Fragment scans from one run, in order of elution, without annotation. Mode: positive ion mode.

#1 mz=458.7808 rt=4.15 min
<pre>
365.190, 100
229.153, 82
110.070, 61
347.179, 38
251.148, 26
366.192, 21
223.154, 18
233.138, 17
70.065, 16
230.155, 12
348.169, 12
200.138, 11
261.132, 10
330.155, 10
374.215, 9
279.142, 8
183.147, 8
392.226, 7
</pre>

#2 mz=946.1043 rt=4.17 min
<pre>
415.231, 100
188.069, 60
183.147, 54
205.095, 44
211.142, 44
212.101, 34
534.214, 31
934.408, 31
217.080, 28
416.234, 26
318.178, 21
288.117, 20
647.298, 16
159.090, 15
935.407, 15
821.324, 14
619.268, 11
189.076, 11
</pre>

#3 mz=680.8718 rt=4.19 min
<pre>
229.153, 100
217.080, 18
230.155, 14
189.085, 8
110.070, 7
251.148, 6
316.147, 6
672.313, 5
171.074, 5
559.231, 5
70.065, 4
494.231, 4
365.191, 4
</pre>

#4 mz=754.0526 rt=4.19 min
<pre>
267.147, 100
120.079, 99
295.141, 95
217.131, 35
394.210, 31
227.101, 31
268.150, 20
245.126, 20
296.144, 18
326.168, 18
748.877, 14
169.095, 13
749.380, 12
199.105, 11
734.375, 10
733.873, 9
465.247, 9
395.212, 8
</pre>

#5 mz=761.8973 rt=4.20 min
<pre>
229.152, 100
230.155, 13
735.384, 12
734.882, 11
719.878, 11
110.070, 9
720.377, 9
439.288, 6
735.885, 6
720.879, 5
183.147, 5
325.101, 5
459.200, 5
515.744, 5
444.196, 5
605.805, 4
</pre>

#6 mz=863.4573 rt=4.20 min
<pre>
244.127, 100
245.129, 14
147.075, 14
300.189, 12
201.121, 11
365.214, 7
229.153, 7
337.220, 7
587.298, 6
609.335, 5
299.133, 4
463.252, 4
</pre>

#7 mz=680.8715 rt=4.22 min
<pre>
229.153, 100
217.080, 17
230.155, 15
110.070, 8
189.085, 8
251.148, 6
672.314, 6
70.065, 5
559.231, 5
316.148, 5
365.191, 5
171.075, 5
494.232, 4
183.148, 4
</pre>

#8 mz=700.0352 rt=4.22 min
<pre>
120.080, 100
267.147, 83
295.142, 63
217.132, 29
227.101, 27
694.869, 22
268.151, 18
394.209, 17
695.370, 16
245.127, 15
326.169, 15
169.096, 13
296.145, 13
199.107, 10
219.147, 9
121.083, 9
141.101, 8
695.872, 8
</pre>

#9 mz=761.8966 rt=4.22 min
<pre>
229.153, 100
230.155, 13
110.071, 13
734.883, 11
735.386, 10
736.432, 9
211.142, 8
120.080, 8
720.377, 8
719.877, 7
231.167, 7
183.147, 7
439.289, 6
500.736, 5
444.192, 5
736.931, 5
86.095, 5
227.102, 4
</pre>

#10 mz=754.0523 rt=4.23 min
<pre>
120.080, 100
267.146, 94
295.142, 67
217.131, 44
227.101, 43
245.128, 40
394.211, 28
263.137, 28
268.153, 25
229.151, 25
296.145, 23
326.170, 21
129.101, 19
199.106, 17
258.107, 16
748.876, 14
169.095, 12
259.109, 12
</pre>

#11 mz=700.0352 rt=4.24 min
<pre>
120.080, 100
267.147, 72
295.141, 52
227.100, 29
217.132, 28
694.869, 15
326.169, 15
245.126, 14
268.151, 14
695.370, 13
394.209, 13
296.144, 12
199.106, 11
169.095, 11
121.083, 10
129.101, 9
219.146, 8
141.101, 8
</pre>

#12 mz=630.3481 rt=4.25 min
<pre>
229.153, 100
187.106, 31
230.156, 14
110.070, 12
215.100, 10
458.183, 10
571.269, 8
251.147, 8
344.143, 6
70.065, 6
494.232, 6
223.154, 5
244.091, 5
607.313, 5
183.148, 4
365.190, 4
</pre>

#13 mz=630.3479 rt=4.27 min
<pre>
229.152, 100
187.105, 33
230.156, 15
110.070, 15
458.184, 12
215.100, 11
571.265, 9
344.142, 8
251.147, 8
70.065, 7
244.090, 6
494.230, 6
223.152, 5
365.189, 5
183.148, 4
607.314, 4
</pre>

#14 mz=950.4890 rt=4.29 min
<pre>
229.151, 100
841.945, 24
842.447, 21
826.942, 20
827.442, 15
439.286, 12
842.950, 12
940.982, 12
295.162, 11
827.944, 11
941.484, 11
230.155, 10
265.151, 10
323.165, 10
293.151, 8
211.142, 8
859.966, 7
539.231, 7
</pre>

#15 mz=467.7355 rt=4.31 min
<pre>
345.142, 100
120.079, 39
183.147, 35
339.198, 24
219.078, 23
171.076, 18
346.146, 16
211.142, 15
132.101, 9
86.096, 8
159.057, 8
228.169, 6
184.151, 6
344.122, 5
247.069, 5
101.072, 5
84.042, 4
410.233, 4
</pre>

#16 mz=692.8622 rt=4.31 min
<pre>
267.146, 100
295.141, 96
120.080, 83
676.361, 37
394.209, 28
227.100, 27
326.168, 27
296.144, 21
351.199, 19
268.150, 18
217.131, 17
245.125, 16
677.362, 15
204.133, 12
450.266, 11
471.219, 9
473.234, 9
395.212, 8
</pre>

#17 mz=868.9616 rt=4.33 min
<pre>
229.152, 100
842.448, 18
841.946, 18
826.941, 16
827.442, 15
230.156, 14
295.162, 13
842.949, 11
860.457, 10
439.288, 10
265.152, 10
859.955, 9
827.944, 9
323.157, 8
331.183, 7
110.070, 7
258.142, 7
313.173, 7
</pre>

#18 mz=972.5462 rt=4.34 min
<pre>
828.455, 100
828.957, 86
896.837, 85
200.137, 77
897.171, 73
896.505, 59
829.457, 51
897.506, 44
583.319, 40
473.271, 35
228.132, 35
537.300, 31
972.544, 30
933.533, 29
638.345, 24
342.179, 24
829.958, 23
897.841, 23
</pre>

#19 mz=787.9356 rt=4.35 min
<pre>
229.153, 100
187.142, 66
215.137, 28
230.156, 14
431.210, 9
787.936, 8
188.145, 8
607.315, 5
316.184, 5
439.288, 5
494.232, 5
110.070, 5
251.148, 4
</pre>

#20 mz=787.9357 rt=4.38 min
<pre>
229.152, 100
187.142, 69
215.137, 28
230.156, 14
431.210, 9
188.145, 8
787.935, 8
607.315, 6
439.288, 5
494.232, 5
316.183, 5
110.070, 5
251.148, 5
</pre>

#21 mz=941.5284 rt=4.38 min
<pre>
941.528, 100
292.126, 68
421.168, 58
136.074, 33
441.303, 23
730.946, 22
181.095, 21
825.946, 19
730.370, 19
826.447, 16
731.447, 16
882.488, 15
882.988, 15
231.168, 13
617.287, 13
615.867, 12
275.100, 12
211.142, 12
</pre>

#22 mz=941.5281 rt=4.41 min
<pre>
941.529, 100
292.127, 90
421.168, 70
136.074, 50
181.095, 30
441.303, 29
730.945, 23
730.371, 22
825.947, 20
231.168, 19
731.447, 17
826.448, 17
197.126, 16
615.865, 16
169.132, 16
211.142, 16
617.288, 16
882.487, 15
</pre>

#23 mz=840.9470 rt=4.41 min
<pre>
475.218, 100
227.100, 87
624.365, 87
583.318, 82
326.168, 53
296.194, 47
525.299, 43
606.355, 36
625.367, 31
584.320, 31
395.261, 30
455.261, 26
476.222, 25
409.204, 25
508.274, 23
199.106, 22
249.124, 22
607.352, 20
</pre>

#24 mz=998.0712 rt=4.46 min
<pre>
998.071, 100
405.210, 49
534.251, 47
258.106, 31
441.304, 24
249.158, 22
277.152, 17
730.947, 16
882.488, 16
843.454, 16
882.990, 14
136.074, 13
535.255, 12
421.169, 12
730.371, 12
292.126, 12
939.029, 12
731.447, 12
</pre>

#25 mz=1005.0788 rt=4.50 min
<pre>
1005.078, 100
647.333, 64
292.126, 54
227.173, 46
342.236, 46
421.168, 44
136.074, 38
518.292, 29
199.179, 27
648.337, 27
534.251, 22
390.236, 20
258.106, 20
681.411, 17
995.594, 17
211.142, 17
619.339, 15
956.536, 14
</pre>

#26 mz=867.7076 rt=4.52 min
<pre>
251.148, 100
223.153, 82
392.189, 52
640.360, 52
323.168, 33
410.199, 28
120.080, 26
110.070, 17
641.364, 17
850.450, 17
295.138, 16
395.224, 16
252.151, 15
491.256, 15
526.264, 14
229.153, 14
296.157, 13
393.191, 13
</pre>

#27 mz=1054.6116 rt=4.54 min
<pre>
1054.613, 100
647.334, 47
292.126, 26
227.173, 26
421.168, 24
441.303, 21
136.074, 19
518.293, 17
648.337, 17
939.531, 14
939.029, 14
199.178, 14
534.251, 13
956.537, 13
390.235, 12
258.106, 12
996.073, 11
995.570, 11
</pre>

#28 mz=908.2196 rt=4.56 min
<pre>
392.188, 100
640.360, 97
323.167, 62
120.079, 61
395.225, 44
410.202, 43
296.158, 32
295.138, 28
641.362, 27
159.112, 25
295.171, 24
377.177, 24
187.144, 23
212.137, 22
226.114, 22
526.268, 22
231.167, 20
278.147, 20
</pre>

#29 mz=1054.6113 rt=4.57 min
<pre>
1054.612, 100
647.334, 49
292.126, 27
227.173, 27
421.168, 25
441.303, 22
136.074, 19
518.293, 18
648.337, 17
199.178, 14
534.251, 13
939.530, 13
939.030, 13
390.235, 13
956.537, 13
258.106, 12
619.340, 11
995.570, 11
</pre>

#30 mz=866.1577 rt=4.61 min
<pre>
251.147, 100
223.153, 82
392.190, 57
640.361, 51
323.169, 41
410.201, 31
120.080, 27
110.071, 21
491.257, 20
473.271, 19
295.137, 18
159.112, 17
641.363, 16
395.225, 16
526.263, 15
850.452, 15
862.476, 15
252.151, 14
</pre>

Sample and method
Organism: Mus musculus
Instrument: impact
Method: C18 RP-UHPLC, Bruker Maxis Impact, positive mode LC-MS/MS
